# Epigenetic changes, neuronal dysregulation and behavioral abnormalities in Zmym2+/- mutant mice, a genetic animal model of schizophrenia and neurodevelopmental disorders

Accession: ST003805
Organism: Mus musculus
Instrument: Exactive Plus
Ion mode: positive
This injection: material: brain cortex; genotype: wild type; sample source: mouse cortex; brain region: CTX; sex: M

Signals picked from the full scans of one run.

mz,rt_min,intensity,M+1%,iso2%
263.057,3.78,9.8e5,-,-
277.180,3.83,8.9e5,19,-
317.173,3.83,2.0e6,20,2
274.274,3.84,1.3e7,17,1
466.176,3.87,1.0e6,23,4
288.290,3.89,7.4e7,18,2
239.162,3.91,1.6e6,15,-
300.290,3.92,3.4e6,20,2
230.248,3.92,2.6e6,16,1
244.264,3.94,4.9e6,16,2
327.079,3.95,2.0e6,18,3
304.300,3.96,1.3e6,20,-
452.871,3.99,1.4e6,11,82
434.883,3.99,8.4e5,10,23
430.889,3.99,2.5e6,10,80
428.892,3.99,1.2e6,10,-
343.296,4.02,5.1e6,21,2
304.285,4.02,3.4e6,19,2
365.278,4.02,1.8e6,22,4
235.170,4.04,8.6e5,17,-
302.306,4.05,3.9e7,20,2
299.162,4.06,2.4e6,19,2
277.180,4.06,1.6e6,18,2
221.118,4.06,8.9e5,14,-
337.076,4.09,1.1e6,19,13
223.064,4.09,1.7e6,3,10
297.083,4.09,8.6e5,-,-
258.280,4.10,4.6e6,18,1
316.322,4.12,2.5e7,20,2
279.160,4.13,5.7e6,17,2
301.142,4.13,1.9e6,18,2
328.322,4.15,1.0e6,23,3
332.280,4.16,9.0e5,19,-
376.306,4.18,2.1e6,22,3
420.333,4.18,1.8e6,24,4
464.359,4.18,1.1e6,25,4
285.243,4.20,9.5e5,19,-
302.270,4.20,1.0e6,17,-
332.332,4.20,1.5e6,26,4
324.251,4.20,7.9e5,18,-
272.295,4.24,1.9e6,18,-
285.207,4.26,2.2e6,-,-
297.204,4.28,3.0e6,17,2
399.251,4.28,4.5e6,19,3
310.238,4.29,3.1e6,19,2
322.272,4.30,2.3e6,22,2
300.290,4.30,2.0e6,19,2
282.280,4.30,1.1e6,18,-
332.316,4.34,1.1e6,22,2
236.072,4.35,1.1e7,-,-
371.327,4.36,1.7e6,23,4
374.363,4.36,9.7e5,27,5
330.337,4.36,1.3e8,22,2
284.332,4.36,1.4e6,23,4
369.126,4.37,8.8e5,23,-
395.278,4.37,1.6e6,-,-
304.249,4.38,9.1e5,18,-
403.234,4.41,1.2e7,21,3
425.215,4.41,7.6e6,23,4
434.276,4.41,1.6e6,26,4
329.160,4.42,1.8e6,19,3
302.306,4.42,9.3e5,21,-
286.311,4.44,1.8e7,20,2
372.348,4.49,1.9e6,26,3
356.353,4.53,7.2e6,24,3
389.113,4.53,1.1e6,28,18
297.083,4.53,1.0e6,-,-
328.322,4.53,7.9e5,22,-
346.332,4.56,1.4e6,21,3
344.353,4.59,6.1e6,23,3
237.075,4.59,1.2e6,-,-
313.274,4.60,1.4e6,21,3
312.327,4.60,1.0e6,21,-
326.269,4.61,3.7e6,21,3
331.225,4.61,1.4e6,21,3
810.559,4.62,9.8e5,53,13
344.226,4.62,9.6e5,23,4
370.296,4.63,1.7e7,23,3
722.506,4.63,3.4e6,42,12
766.532,4.63,1.9e6,43,13
227.128,4.63,9.1e5,12,-
678.480,4.64,5.8e6,39,10
384.311,4.64,8.3e5,24,-
414.322,4.64,2.6e7,25,4
590.427,4.64,1.3e7,34,8
634.454,4.64,8.9e6,36,9
397.296,4.64,4.1e6,26,4
458.348,4.65,3.2e7,28,5
502.375,4.65,2.7e7,30,6
546.401,4.65,1.9e7,32,6
441.322,4.65,1.0e6,32,-
343.212,4.65,1.3e6,24,3
300.327,4.67,7.9e5,23,-
400.343,4.68,2.3e6,27,3
568.341,4.68,1.8e6,32,8
251.047,4.69,1.9e6,9,-
526.294,4.69,3.3e6,31,6
544.341,4.69,2.5e6,31,6
502.294,4.71,1.4e6,29,6
325.236,4.75,3.8e7,19,2
303.254,4.75,1.1e7,19,2
627.482,4.75,3.8e6,38,9
334.296,4.75,8.7e5,17,-
285.243,4.75,9.7e6,18,2
538.319,4.75,2.6e6,32,4
341.210,4.75,1.3e6,20,-
320.280,4.75,1.3e6,18,-
496.341,4.81,4.3e6,27,5
502.317,4.83,1.1e7,33,6
485.291,4.83,6.8e6,32,6
516.333,4.83,2.8e6,32,6
543.344,4.83,1.9e6,-,-
468.391,4.83,1.4e6,27,4
507.273,4.83,1.0e6,30,7
380.338,4.83,9.7e5,24,-
472.364,4.83,9.6e5,31,-
512.417,4.83,9.2e5,30,-
358.369,4.84,5.8e7,24,3
424.364,4.84,1.5e6,25,3
428.338,4.84,9.6e5,30,5
426.359,4.86,8.5e5,29,-
314.342,4.93,8.0e6,22,3
496.341,4.94,3.5e7,27,5
518.323,4.94,3.4e6,29,5
454.294,4.96,8.6e5,28,4
522.357,5.00,3.6e6,28,6
420.333,5.03,1.3e7,24,4
339.251,5.03,4.7e6,21,2
317.269,5.03,9.7e5,17,-
403.306,5.03,8.6e5,25,4
401.267,5.06,1.0e6,23,3
356.353,5.07,2.0e6,25,2
300.290,5.10,1.1e6,20,-
522.357,5.12,7.3e6,29,5
371.102,5.12,7.8e5,28,18
278.246,5.15,8.5e5,16,-
256.264,5.15,3.6e6,18,2
510.357,5.23,1.1e7,27,5
428.374,5.23,1.0e6,29,4
532.339,5.23,1.0e6,31,5
566.349,5.29,2.8e6,33,-
362.327,5.30,1.3e7,22,3
438.245,5.30,1.7e6,-,-
421.254,5.31,1.2e6,-,-
370.245,5.31,1.2e6,-,-
356.276,5.31,7.8e5,-,-
429.253,5.31,8.0e5,-,-
369.241,5.32,5.3e6,-,-
637.306,5.32,3.7e6,35,-
654.333,5.32,7.8e6,49,10
745.515,5.32,1.3e6,-,-
762.506,5.32,1.1e6,49,-
515.398,5.32,8.0e5,-,-
331.285,5.33,8.4e8,21,2
313.274,5.33,5.0e8,21,2
353.267,5.33,2.4e8,21,2
348.312,5.33,1.8e8,20,3
683.545,5.33,8.7e7,42,10
239.237,5.33,3.5e7,18,2
257.248,5.33,1.4e7,20,-
221.227,5.33,3.8e6,26,-
332.267,5.33,1.2e6,-,-
271.264,5.33,3.5e6,24,-
686.578,5.33,2.1e6,47,-
691.531,5.33,1.5e6,38,-
415.238,5.33,1.4e6,-,-
282.280,5.36,1.8e6,25,-
567.353,5.39,9.8e5,-,-
346.275,5.43,8.2e6,24,3
566.350,5.43,3.0e6,-,-
351.230,5.43,1.2e6,21,-
322.275,5.45,6.3e6,23,2
327.230,5.45,1.6e6,-,-
363.254,5.50,1.0e7,25,4
394.296,5.51,1.4e6,28,4
385.236,5.52,3.5e6,24,-
524.373,5.53,1.8e7,28,5
546.354,5.53,1.5e6,30,6
482.325,5.55,3.3e6,26,5
379.283,5.57,3.3e6,23,3
357.301,5.57,8.1e5,24,-
345.301,5.64,2.3e6,23,3
327.290,5.64,1.0e6,25,-
367.283,5.64,8.5e6,21,3
362.327,5.64,8.6e5,23,-
236.072,5.70,1.2e7,11,5
449.155,5.74,9.0e5,-,-
377.269,5.74,8.3e5,26,-
337.272,5.76,9.9e5,21,-
284.295,5.79,2.9e6,19,2
381.299,5.85,8.0e6,22,3
359.316,5.85,2.6e6,22,3
594.382,5.85,1.4e6,35,6
341.306,5.85,1.5e6,24,3
363.288,5.92,1.1e6,23,-
594.381,5.92,3.0e6,34,6
310.311,5.95,1.0e6,24,-
376.343,5.96,2.1e8,23,3
381.298,5.96,1.9e8,23,-
739.607,5.96,7.0e7,46,13
